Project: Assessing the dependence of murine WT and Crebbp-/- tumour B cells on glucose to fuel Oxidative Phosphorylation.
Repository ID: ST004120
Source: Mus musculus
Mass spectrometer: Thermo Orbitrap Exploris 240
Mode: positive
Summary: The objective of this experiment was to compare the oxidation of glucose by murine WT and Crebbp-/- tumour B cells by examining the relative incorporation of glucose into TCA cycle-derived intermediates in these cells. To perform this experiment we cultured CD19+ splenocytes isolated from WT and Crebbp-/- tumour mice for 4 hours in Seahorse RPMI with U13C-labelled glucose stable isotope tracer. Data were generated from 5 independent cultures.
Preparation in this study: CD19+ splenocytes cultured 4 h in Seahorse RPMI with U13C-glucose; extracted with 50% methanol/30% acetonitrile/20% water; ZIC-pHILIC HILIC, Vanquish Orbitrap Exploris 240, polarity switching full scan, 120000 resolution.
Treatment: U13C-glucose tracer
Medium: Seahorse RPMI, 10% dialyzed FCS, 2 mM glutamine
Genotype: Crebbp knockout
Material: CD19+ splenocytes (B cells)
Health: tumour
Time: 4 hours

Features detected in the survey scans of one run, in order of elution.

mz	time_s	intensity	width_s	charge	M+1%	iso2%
156.984	403	9.3e4	31	-	-	-
368.600	403	7.8e4	10	-	-	-
198.112	403	6.1e4	7	-	-	-
118.086	404	9.3e5	19	-	-	-
292.036	404	3.1e5	12	-	-	-
323.175	404	2.2e5	9	-	-	-
349.994	404	7.5e4	7	-	-	-
351.991	404	6.7e4	8	-	-	-
239.139	404	6.6e5	498	1	15	5
213.185	404	4.7e4	27	-	-	-
365.207	405	3.3e5	499	-	-	-
503.124	405	2.3e5	11	-	-	-
294.033	405	1.3e5	9	-	-	-
447.691	405	8.1e4	37	-	-	-
475.143	405	6.3e4	15	-	-	-
272.113	405	5.4e4	31	-	-	-
758.222	405	5.2e4	28	-	-	-
369.599	405	5.0e4	4	-	-	-
318.170	405	4.8e4	8	-	-	-
80.948	405	4.8e4	18	-	-	-
551.707	405	4.7e4	6	-	-	-
247.058	406	8.7e4	7	-	-	-
302.139	406	6.4e4	32	-	-	-
201.112	406	4.9e4	54	-	-	-
308.010	406	4.6e4	9	-	-	-
190.107	407	3.1e5	9	-	-	-
313.176	407	2.9e5	74	-	-	-
333.169	407	1.2e5	27	-	-	-
331.202	407	7.6e4	26	-	-	-
370.186	407	5.9e4	30	-	-	-
239.200	407	5.1e4	36	-	-	-
505.120	408	1.0e5	11	-	-	-
579.688	408	8.4e4	7	-	-	-
247.129	409	1.1e5	11	-	-	-
152.093	409	1.1e5	15	-	-	-
474.144	409	1.1e5	9	-	-	-
434.039	409	9.0e4	40	-	-	-
211.088	410	2.9e5	10	-	-	-
486.281	410	1.6e5	37	-	-	-
100.075	410	1.3e5	7	-	-	-
526.150	410	7.9e4	12	-	-	-
243.149	410	7.0e4	14	-	-	-
256.166	410	5.5e4	39	-	-	-
338.342	410	5.0e4	39	-	-	-
283.165	410	4.6e4	37	-	-	-
118.086	411	8.5e5	11	-	-	-
190.107	411	3.6e5	46	-	-	-
192.138	411	2.1e5	49	-	-	-
645.127	411	7.0e4	29	-	-	-
315.062	411	5.5e4	8	-	-	-
506.205	411	5.4e4	40	-	-	-
580.687	411	5.3e4	8	-	-	-
149.023	411	4.8e4	45	-	-	-
172.116	412	4.1e5	181	1	10	-
422.176	412	1.1e5	9	2	62	-
212.074	412	7.9e4	16	-	-	-
419.316	412	5.7e4	48	-	-	-
212.089	413	6.3e5	21	-	-	-
180.087	413	1.1e5	13	-	-	-
401.195	413	7.0e4	28	-	-	-
434.669	413	4.9e4	29	-	-	-
342.203	413	4.9e4	15	-	-	-
224.092	413	4.7e4	47	-	-	-
547.700	414	1.0e5	27	-	-	-
416.028	414	7.2e4	39	-	-	-
199.133	414	6.6e4	66	-	-	-
268.154	414	5.0e4	23	-	-	-
275.091	415	1.6e5	32	-	-	-
212.052	415	1.2e5	22	-	-	-
429.198	415	4.9e4	13	-	-	-
215.094	416	3.3e5	9	-	-	-
596.217	416	8.0e4	12	-	-	-
385.129	416	6.1e4	11	-	-	-
236.128	416	5.2e4	25	-	-	-
475.705	416	5.0e4	9	-	-	-
382.201	417	4.9e5	38	-	-	-
317.154	417	7.3e4	39	-	-	-
174.112	417	6.8e4	56	-	-	-
634.271	417	6.7e4	34	-	-	-
526.432	417	4.7e4	8	-	-	-
371.316	417	1.4e5	85	-	-	-
405.173	417	9.6e4	33	-	-	-
336.181	417	9.4e4	40	-	-	-
425.188	417	7.8e4	47	-	-	-
212.090	418	6.4e5	7	-	-	-
388.197	418	7.4e4	52	-	-	-
317.171	418	6.8e4	70	-	-	-
214.127	418	6.0e4	49	-	-	-
252.049	418	5.3e4	12	-	-	-
118.086	419	9.0e5	16	-	-	-
72.081	419	6.1e4	54	-	-	-
237.185	419	5.0e4	7	-	-	-
186.222	419	4.7e4	45	-	-	-
439.211	420	8.8e4	41	-	-	-
383.205	420	8.3e4	49	-	-	-
461.130	420	7.7e4	24	-	-	-
617.220	420	6.4e4	19	-	-	-
328.202	420	4.9e4	53	-	-	-
296.052	420	4.7e4	23	-	-	-
445.667	421	1.7e5	31	-	-	-
291.069	421	1.4e5	31	-	-	-
212.137	421	1.2e5	26	-	-	-
166.975	421	9.0e4	16	-	-	-
467.147	421	8.5e4	27	-	-	-
212.076	421	7.6e4	12	-	-	-
402.144	421	7.3e4	21	-	-	-
551.708	421	6.3e4	25	-	-	-
536.141	421	5.8e4	25	-	-	-
425.179	422	3.1e5	42	-	-	-
98.071	422	3.0e5	4	-	-	-
103.087	422	3.0e5	5	-	-	-
212.116	422	5.9e4	15	-	-	-
469.705	422	5.2e4	34	-	-	-
318.155	422	4.9e4	39	-	-	-
290.035	423	9.3e4	29	-	-	-
274.057	423	8.2e4	27	-	-	-
406.132	423	6.8e4	24	-	-	-
248.113	423	4.8e4	18	-	-	-
463.136	423	4.7e4	8	-	-	-
578.274	424	2.9e5	56	-	-	-
550.709	424	2.3e5	31	-	-	-
657.256	424	1.7e5	33	-	-	-
391.284	424	1.2e5	69	-	-	-
658.248	424	1.0e5	23	-	-	-
482.189	424	9.6e4	13	-	-	-
284.295	424	5.4e4	9	-	-	-
867.341	424	4.7e4	11	-	-	-
105.074	425	2.9e5	61	-	-	-
434.167	425	1.2e5	25	-	-	-
627.116	425	8.7e4	35	-	-	-
143.082	425	6.4e4	49	-	-	-
154.044	425	5.3e4	7	-	-	-
656.754	425	5.0e4	18	-	-	-
195.121	426	2.6e5	73	-	-	-
215.103	426	1.2e5	107	-	-	-
256.059	426	1.0e5	27	-	-	-
271.101	426	8.8e4	17	-	-	-
456.156	426	6.1e4	21	-	-	-
212.089	427	6.9e5	32	-	-	-
339.170	427	5.3e4	40	-	-	-
328.624	428	1.0e5	28	-	-	-
263.074	428	5.6e4	16	-	-	-
76.076	428	4.8e4	18	-	-	-
100.039	428	4.7e4	31	-	-	-
656.253	429	6.7e5	34	-	-	-
340.123	429	1.1e5	31	-	-	-
462.143	429	7.2e4	19	-	-	-
397.184	429	6.2e4	26	-	-	-
427.154	430	1.1e5	26	-	-	-
406.189	430	9.0e4	33	-	-	-
564.210	430	6.6e4	14	-	-	-
257.165	430	5.8e4	43	-	-	-
421.174	430	5.5e4	40	-	-	-
548.202	430	5.4e4	10	-	-	-
424.187	431	5.0e5	42	-	-	-
616.288	431	9.7e4	29	-	-	-
579.278	431	8.6e4	51	-	-	-
511.733	431	8.6e4	26	2	66	-
394.189	431	7.0e4	24	-	-	-
166.086	431	6.3e4	47	-	-	-
474.162	431	5.9e4	16	-	-	-
582.273	431	5.7e4	26	-	-	-
251.201	431	5.0e4	13	-	-	-
580.189	431	4.6e4	7	-	-	-
102.055	432	6.1e5	10	-	-	-
339.621	432	5.0e5	38	-	-	-
74.060	432	4.6e5	13	-	-	-
331.153	432	1.6e5	9	-	-	-
551.210	432	1.2e5	17	-	-	-
241.130	432	7.9e4	9	-	-	-
235.077	432	7.5e4	20	-	-	-
84.045	432	6.8e4	20	-	-	-
426.182	432	5.3e4	38	-	-	-
103.087	432	9.1e5	4	-	-	-
85.076	432	7.7e5	4	-	-	-
98.071	432	5.8e5	5	-	-	-
101.071	432	1.7e5	4	-	-	-
126.103	432	1.4e5	152	-	-	-
336.612	432	1.2e5	31	-	-	-
340.619	432	8.4e4	15	-	-	-
164.029	432	8.3e4	11	-	-	-
369.101	432	6.7e4	9	-	-	-
343.165	432	6.1e4	9	-	-	-
264.159	432	4.7e4	12	-	-	-
316.162	433	1.9e5	42	-	-	-
375.117	433	1.1e5	8	-	-	-
216.066	433	1.1e5	25	-	-	-
405.190	433	9.6e4	40	-	-	-
406.203	433	8.5e4	19	-	-	-
353.123	433	5.4e4	8	-	-	-
276.192	434	2.0e5	8	-	-	-
388.342	434	6.7e4	7	-	-	-
222.149	434	4.9e4	43	-	-	-
461.139	435	3.2e5	30	-	-	-
113.090	435	1.8e5	157	-	-	-
442.157	435	1.1e5	30	-	-	-
487.281	435	7.0e4	14	-	-	-
420.161	435	5.7e4	12	-	-	-
193.095	436	1.1e5	20	-	-	-
448.164	436	7.0e4	25	-	-	-
502.728	436	6.7e4	22	-	-	-
290.072	436	6.5e4	26	-	-	-
587.249	437	6.3e4	11	-	-	-
324.111	437	5.9e4	11	-	-	-
326.160	437	5.8e4	58	-	-	-
420.148	437	5.7e4	6	-	-	-
212.114	437	5.5e4	10	-	-	-
336.148	437	5.3e4	34	-	-	-
263.146	437	4.8e4	26	-	-	-
371.185	437	4.8e4	34	-	-	-
405.200	438	3.6e5	35	-	-	-
176.092	438	1.2e5	14	-	-	-
235.077	438	8.0e4	9	-	-	-
212.117	438	5.5e4	12	-	-	-
172.097	438	5.5e4	51	-	-	-
574.095	439	8.7e4	9	-	-	-
402.129	439	8.5e4	5	-	-	-
191.103	439	6.8e4	9	-	-	-
507.673	439	6.6e4	5	-	-	-
151.131	439	4.7e4	73	-	-	-
570.180	440	4.9e5	7	-	-	-
381.074	440	1.3e5	5	-	-	-
147.121	440	1.3e5	13	-	-	-
592.162	440	7.8e4	5	-	-	-
148.124	440	7.0e4	17	-	-	-
243.134	440	5.8e4	72	-	-	-
353.207	441	1.1e5	487	-	-	-
506.089	441	1.1e5	5	-	-	-
524.135	441	9.7e4	18	-	-	-
172.133	441	8.6e4	65	-	-	-
464.636	441	7.8e4	5	-	-	-
359.079	441	7.4e4	4	-	-	-
349.118	441	7.4e4	34	-	-	-
151.087	441	5.2e4	17	-	-	-
169.986	442	2.5e5	6	-	-	-
128.082	442	2.1e5	64	-	-	-
174.087	442	1.4e5	16	-	-	-
673.213	442	1.0e5	6	-	-	-
579.112	442	9.4e4	10	-	-	-
652.159	442	5.9e4	5	-	-	-
174.076	442	5.4e4	17	-	-	-
76.076	442	5.2e4	26	-	-	-
271.227	442	4.9e4	49	-	-	-
133.069	443	1.0e6	4	-	-	-
148.004	443	3.7e5	18	-	-	-
194.102	443	1.5e5	9	-	-	-
820.210	443	8.3e4	11	-	-	-
87.044	443	7.2e4	19	-	-	-
672.626	443	5.5e4	7	-	-	-
156.077	444	3.8e5	6	-	-	-
462.125	444	2.5e5	14	-	-	-
337.110	444	1.9e5	14	-	-	-
224.128	444	1.2e5	122	-	-	-
182.084	444	9.9e4	6	-	-	-
250.150	444	7.9e4	9	-	-	-
136.087	444	7.1e4	47	-	-	-
589.651	444	6.9e4	5	-	-	-
261.160	444	6.5e4	22	-	-	-
127.020	444	5.5e4	7	-	-	-
692.098	444	4.9e4	6	-	-	-
161.107	445	9.7e5	11	-	-	-
118.086	445	8.2e5	13	-	-	-
587.139	445	4.1e5	11	1	16	19
126.024	445	2.0e5	4	-	-	-
518.093	445	1.8e5	8	-	-	-
628.592	445	1.2e5	8	-	-	-
585.555	445	1.1e5	5	-	-	-
525.044	445	1.0e5	10	-	-	-
860.153	445	9.3e4	11	-	-	-
400.029	445	8.6e4	9	-	-	-
714.150	445	6.5e4	7	-	-	-
545.030	445	5.6e4	11	-	-	-
636.575	445	5.2e4	6	-	-	-
225.148	445	4.9e4	20	-	-	-
501.066	445	8.0e5	7	1	11	20
648.063	445	2.4e5	7	-	-	-
876.111	445	1.3e5	5	-	-	-
378.047	445	1.0e5	8	-	-	-
514.276	445	1.0e5	9	-	-	-
257.080	445	9.6e4	8	-	-	-
837.169	445	8.8e4	9	-	-	-
270.010	445	8.7e4	6	-	-	-
753.607	445	8.5e4	6	1	58	-
779.121	445	8.0e4	5	-	-	-
325.143	445	7.1e4	7	-	-	-
479.115	445	6.6e4	7	-	-	-
882.154	445	6.4e4	5	-	-	-
509.105	445	6.3e4	5	-	-	-
216.095	445	5.3e4	42	-	-	-
808.145	445	4.9e4	5	-	-	-
376.051	446	6.8e5	8	-	-	-
773.078	446	6.7e5	8	1	20	22
626.081	446	6.4e5	6	1	19	32
507.110	446	3.2e5	7	-	-	-
143.048	446	3.0e5	8	-	-	-
401.248	446	1.8e5	502	-	-	-
751.095	446	1.6e5	6	-	-	-
133.063	446	1.3e5	7	-	-	-
691.099	446	1.0e5	7	2	50	-
387.036	446	9.7e4	6	-	-	-
757.139	446	9.6e4	6	-	-	-
127.021	446	9.4e4	8	-	-	-
523.036	446	7.2e4	9	-	-	-
314.033	446	6.6e4	13	-	-	-
843.212	446	6.6e4	6	-	-	-
370.186	446	5.9e4	33	-	-	-
577.075	446	5.4e4	5	-	-	-
330.264	446	5.2e4	21	-	-	-
539.013	446	5.2e4	6	-	-	-
167.049	446	5.1e4	6	-	-	-
167.107	446	4.7e4	20	-	-	-
523.048	447	5.7e5	10	1	11	-
164.143	447	4.2e5	53	-	-	-
712.154	447	3.2e5	9	1	23	-
632.124	447	1.9e5	6	-	-	-
861.148	447	9.8e4	10	-	-	-
430.073	447	8.7e4	10	-	-	-
449.052	447	6.0e4	7	-	-	-
108.012	447	4.8e4	8	-	-	-
398.033	448	5.8e5	12	-	-	-
859.151	448	3.1e5	12	-	-	-
734.136	448	2.2e5	11	1	36	-
114.055	448	1.4e5	10	-	-	-
438.061	448	1.2e5	10	-	-	-
593.183	448	9.6e4	10	-	-	-
718.198	448	9.5e4	9	-	-	-
398.021	448	9.2e4	10	-	-	-
395.025	448	8.8e4	6	-	-	-
529.091	448	8.8e4	9	-	-	-
404.077	448	8.3e4	10	-	-	-
182.190	448	7.9e4	10	-	-	-
210.043	448	7.6e4	13	-	-	-
671.629	448	7.3e4	12	-	-	-
650.059	448	6.3e4	6	-	-	-
312.326	448	5.9e4	24	-	-	-
216.159	448	5.8e4	11	-	-	-
270.148	448	5.5e4	9	-	-	-
344.151	448	4.9e4	13	-	-	-
473.109	448	4.7e4	10	-	-	-
503.578	448	4.6e4	9	-	-	-
261.120	449	3.6e5	8	-	-	-
413.998	449	1.6e5	12	-	-	-
212.108	449	1.3e5	20	-	-	-
465.099	449	9.5e4	5	-	-	-
313.047	449	7.5e4	16	-	-	-
225.124	449	6.1e4	68	-	-	-
132.087	449	5.7e4	10	-	-	-
89.071	449	5.5e4	40	-	-	-
758.222	449	5.4e4	42	-	-	-
80.037	449	5.0e4	45	-	-	-
154.044	449	4.8e4	20	-	-	-
212.088	450	8.5e5	22	-	-	-
192.138	450	2.3e5	89	-	-	-
133.074	450	2.3e5	4	-	-	-
609.122	450	2.2e5	14	-	-	-
468.109	450	1.8e5	6	-	-	-
554.182	450	7.7e4	6	-	-	-
546.614	450	6.9e4	13	-	-	-
481.098	450	6.9e4	12	-	-	-
475.705	450	5.4e4	16	-	-	-
715.664	450	5.1e4	6	-	-	-
197.154	450	4.9e4	13	-	-	-
218.080	451	1.7e5	7	-	-	-
475.276	451	1.3e5	5	-	-	-
212.053	451	1.3e5	34	-	-	-
469.198	451	1.1e5	7	-	-	-
273.019	451	9.7e4	7	-	-	-
295.001	451	8.9e4	16	-	-	-
215.070	451	8.0e4	6	-	-	-
330.010	451	7.7e4	15	-	-	-
227.200	451	6.5e4	7	-	-	-
302.139	451	5.8e4	20	-	-	-
204.995	451	5.8e4	21	-	-	-
139.050	451	5.6e4	13	-	-	-
492.089	451	5.4e4	7	-	-	-
362.084	451	5.1e4	7	-	-	-
484.107	452	7.3e5	9	1	10	10
359.092	452	2.1e5	11	-	-	-
695.195	452	1.2e5	9	-	-	-
230.096	452	1.1e5	8	-	-	-
500.072	452	1.1e5	10	-	-	-
280.092	452	9.4e4	8	-	-	-
421.599	452	8.9e4	6	-	-	-
114.066	452	8.8e4	18	-	-	-
112.076	452	6.5e4	88	-	-	-
212.115	452	5.5e4	8	-	-	-
429.198	452	5.5e4	12	-	-	-
304.153	452	5.0e4	7	-	-	-
343.164	453	7.7e5	8	1	15	-
506.088	453	1.2e5	7	-	-	-
212.139	453	1.1e5	14	-	-	-
132.072	453	9.3e4	10	-	-	-
527.143	453	8.5e4	7	-	-	-
132.056	453	7.1e4	12	-	-	-
359.079	453	6.7e4	7	-	-	-
84.081	453	6.5e4	40	-	-	-
175.108	453	4.9e4	21	-	-	-
133.074	454	5.0e5	6	-	-	-
169.986	454	2.3e5	10	-	-	-
464.636	454	8.5e4	5	-	-	-
